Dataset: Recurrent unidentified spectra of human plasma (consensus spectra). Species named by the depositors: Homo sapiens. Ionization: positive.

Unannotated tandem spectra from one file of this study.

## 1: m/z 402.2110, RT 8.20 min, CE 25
- MINOR [0-10%]: 72.0811 / 84.0810 / 88.0395 / 183.1129 / 202.1271 / 228.1707 / 259.0926 / 317.2183 / 358.1607
- MAJOR [10-100%]: 86.0966 / 129.1024 / 201.1235 / 218.1500 / 229.1184

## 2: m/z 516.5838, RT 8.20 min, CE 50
- MINOR [0-10%]: 56.0498 / 60.0447 / 71.0688 / 101.0712 / 102.0552 / 112.0872 / 115.0868 / 141.0661 / 152.1433 / 157.0973 / 159.0767 / 167.0816 / 171.1129 / 181.1336 / 183.1493 / 185.0923 / 187.0715 / 195.0765 / 212.1031 / 213.0873 / 223.1191 / 240.0981 / 241.0021 / 241.0822 / 273.1194 / 373.1830 / 466.2299 / 502.2253
- MAJOR [10-100%]: 70.0654 / 84.0447 / 84.0810 / 86.0967 / 129.1024

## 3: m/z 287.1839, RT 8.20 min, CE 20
- MINOR [0-10%]: 62.0601 / 214.1550 / 222.8991 / 269.1736 / 278.1785
- MAJOR [10-100%]: 154.0863 / 171.1127 / 172.0968 / 184.1206 / 193.1259

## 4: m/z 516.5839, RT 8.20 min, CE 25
- MINOR [0-10%]: 60.0447 / 84.0446 / 129.1023 / 185.0924 / 211.1440 / 258.1084 / 290.1459 / 307.1323 / 317.1904 / 319.6788 / 324.1791 / 324.6709 / 328.1929 / 342.6909 / 353.1266 / 376.2285 / 385.2359 / 475.2372 / 481.7158 / 482.2176
- MAJOR [10-100%]: 70.0654 / 86.0967 / 101.0712 / 102.0553 / 115.0868 / 159.0765 / 183.1493 / 187.0714 / 316.1867 / 333.1844 / 342.1897 / 375.7290 / 384.7341 / 389.7265 / 437.1812 / 502.2262

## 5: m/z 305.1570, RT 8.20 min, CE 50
- MINOR [0-10%]: 56.9645 / 84.9593 / 98.9751 / 105.0329 / 210.0434 / 228.0540
- MAJOR [10-100%]: 305.1568

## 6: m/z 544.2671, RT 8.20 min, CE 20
- MINOR [0-10%]: 60.0447 / 102.0552 / 130.0501 / 236.0963 / 348.1765 / 470.7400 / 535.2615 / 535.7627 / 544.2673
- MAJOR [10-100%]: 86.0967 / 148.0606 / 217.0820 / 235.0926

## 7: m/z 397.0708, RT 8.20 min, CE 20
- MINOR [0-10%]: 105.0332 / 192.0329 / 218.0121 / 237.0263 / 255.0369 / 272.0442 / 309.0907 / 328.1049 / 340.0492 / 345.1121 / 358.0598 / 371.0915
- MAJOR [10-100%]: 210.0436 / 236.0229 / 254.0335 / 327.1015 / 353.0808 / 397.0706

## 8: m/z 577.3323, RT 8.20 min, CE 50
- MINOR [0-10%]: 57.0698 / 67.0543 / 69.0698 / 81.0699 / 93.0698 / 95.0855 / 153.1020 / 171.1128 / 172.0967 / 179.1178 / 193.0946 / 196.1443 / 236.1370 / 237.1209 / 254.1474 / 308.1581 / 320.1939 / 346.1736 / 363.2006 / 365.1876 / 389.2145 / 393.2112 / 408.2294 / 450.2685 / 516.3156 / 533.3413 / 541.3114
- MAJOR [10-100%]: 154.0862 / 197.1284 / 364.1841 / 381.2108 / 388.2317 / 407.2264 / 559.3216 / 560.3245 / 577.3322

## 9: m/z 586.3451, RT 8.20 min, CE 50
- MINOR [0-10%]: 153.1022 / 155.0895 / 171.1128 / 196.1444 / 197.1285 / 324.1918
- MAJOR [10-100%]: 154.0862 / 172.0968

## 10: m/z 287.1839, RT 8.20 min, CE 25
- MINOR [0-10%]: 144.1019 / 149.1038 / 153.1022 / 155.0895 / 163.1014 / 173.1001 / 197.1285 / 215.1391 / 231.1815 / 232.1653 / 240.9098 / 269.1740
- MAJOR [10-100%]: 62.0601 / 99.0679 / 154.0862 / 171.1128 / 172.0968 / 184.1206 / 193.1259 / 196.1445 / 214.1551

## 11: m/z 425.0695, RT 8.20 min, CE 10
- MINOR [0-10%]: 224.0285 / 288.9210
- MAJOR [10-100%]: 425.0692

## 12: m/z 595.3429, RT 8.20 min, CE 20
- MAJOR [10-100%]: 595.3427

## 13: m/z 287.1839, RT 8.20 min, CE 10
- MINOR [0-10%]: 154.0862 / 184.1207 / 240.9101 / 257.1594 / 269.1734 / 279.1816
- MAJOR [10-100%]: 172.0968 / 193.1259 / 278.1787 / 287.1839

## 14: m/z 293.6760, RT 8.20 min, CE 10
- MINOR [0-10%]: 285.1721
- MAJOR [10-100%]: 221.1389 / 293.6759

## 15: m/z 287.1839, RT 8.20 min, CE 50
- MINOR [0-10%]: 55.0543 / 82.0652 / 83.0492 / 100.0757 / 110.0601 / 110.0965 / 126.0914 / 144.1019 / 155.0895 / 172.0968 / 214.1551
- MAJOR [10-100%]: 62.0601 / 99.0679 / 153.1022 / 154.0863 / 171.1127 / 196.1444 / 197.1285

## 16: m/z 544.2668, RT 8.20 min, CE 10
- MINOR [0-10%]: 148.0605 / 236.0961 / 348.1762 / 449.2236 / 470.7399 / 535.2613 / 535.7634
- MAJOR [10-100%]: 235.0925 / 544.2665

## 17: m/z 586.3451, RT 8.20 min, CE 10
- MINOR [0-10%]: 342.2021
- MAJOR [10-100%]: 586.3445

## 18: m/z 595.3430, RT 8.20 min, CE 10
- MAJOR [10-100%]: 595.3428

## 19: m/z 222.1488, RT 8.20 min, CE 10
- MINOR [0-10%]: 89.0598 / 133.0860 / 147.0441 / 158.9965 / 175.0866 / 177.0071 / 199.0279 / 199.9966 / 200.0228 / 204.1383 / 217.0384
- MAJOR [10-100%]: 222.1488

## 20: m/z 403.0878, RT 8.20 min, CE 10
- MINOR [0-10%]: 162.0545 / 225.0325 / 346.0662 / 362.0542 / 362.0908 / 384.0845
- MAJOR [10-100%]: 224.0290 / 383.0815 / 403.0895

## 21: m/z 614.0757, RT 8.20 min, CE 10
- MINOR [0-10%]: 224.0284 / 435.0243
- MAJOR [10-100%]: 614.0753

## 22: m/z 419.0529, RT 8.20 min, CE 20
- MINOR [0-10%]: 57.0693 / 71.0851 / 85.1008 / 149.0229 / 259.0081 / 276.0153 / 375.0625 / 394.0768
- MAJOR [10-100%]: 258.0047 / 393.0733 / 419.0525

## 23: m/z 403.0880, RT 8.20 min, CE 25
- MINOR [0-10%]: 171.1373 / 225.0323 / 227.1751 / 236.0226 / 339.0918 / 377.0958
- MAJOR [10-100%]: 105.0327 / 134.0593 / 162.0543 / 224.0289 / 254.0331 / 344.0705 / 383.0816

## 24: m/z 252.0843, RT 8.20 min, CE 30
- MINOR [0-10%]: 59.0493 / 70.0652 / 71.0856 / 72.0809 / 79.0544 / 83.0856 / 105.0699 / 107.0856 / 116.0019 / 121.0648 / 121.1011 / 165.0070 / 196.0604 / 210.9504
- MAJOR [10-100%]: 55.0544 / 56.9650 / 57.0701 / 67.0544 / 69.0701 / 81.0701 / 84.9598 / 93.0700 / 95.0857 / 104.1072 / 105.0336 / 109.1012 / 132.0809 / 178.0863 / 190.0839 / 201.0072 / 206.1176 / 229.0089 / 229.0750 / 234.0737 / 247.0853 / 252.0848

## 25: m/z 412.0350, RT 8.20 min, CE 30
- MINOR [0-10%]: 193.0178 / 223.0162 / 233.0695 / 283.0285 / 294.0449 / 324.0528
- MAJOR [10-100%]: 105.0330 / 118.0646 / 179.0024 / 188.0028 / 194.9975 / 206.9975 / 208.0053 / 219.0212 / 221.0129 / 224.0294 / 225.0081 / 226.0158 / 253.0176 / 254.0334 / 266.0496 / 267.0338 / 268.0424 / 271.0288 / 282.0447 / 285.0445 / 286.0375 / 296.0604 / 300.0551 / 310.0394 / 323.0477 / 325.0632 / 327.0425 / 328.0500 / 341.0582 / 343.0738

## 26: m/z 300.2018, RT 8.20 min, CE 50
- MINOR [0-10%]: 87.0431 / 133.0852 / 180.0327
- MAJOR [10-100%]: 56.9638 / 89.0588 / 210.0434 / 228.0540

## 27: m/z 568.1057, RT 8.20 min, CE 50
- MINOR [0-10%]: 70.0652 / 270.0774 / 295.0898
- MAJOR [10-100%]: 226.0321 / 243.0585 / 269.0742 / 312.1163 / 313.1197

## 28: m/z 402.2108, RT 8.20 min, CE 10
- MINOR [0-10%]: 129.1023 / 202.1270 / 218.1499 / 230.1217 / 288.1552 / 317.2182 / 340.1499 / 357.6870 / 358.1607 / 358.1880 / 393.2055 / 393.7070
- MAJOR [10-100%]: 90.0551 / 201.1233 / 229.1182 / 402.2106

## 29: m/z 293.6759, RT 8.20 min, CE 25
- MINOR [0-10%]: 154.0862 / 158.1090 / 172.0969 / 197.1284 / 212.1335
- MAJOR [10-100%]: 221.1390

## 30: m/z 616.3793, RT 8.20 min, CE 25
- MINOR [0-10%]: 173.1003 / 215.1388 / 264.1636 / 359.2297 / 367.2336 / 513.3118 / 531.3359 / 603.3729
- MAJOR [10-100%]: 154.0862 / 171.1127 / 172.0967 / 263.1600 / 342.2022 / 433.2662 / 458.2979 / 485.3025 / 485.8042 / 512.3083 / 530.8337 / 616.3789
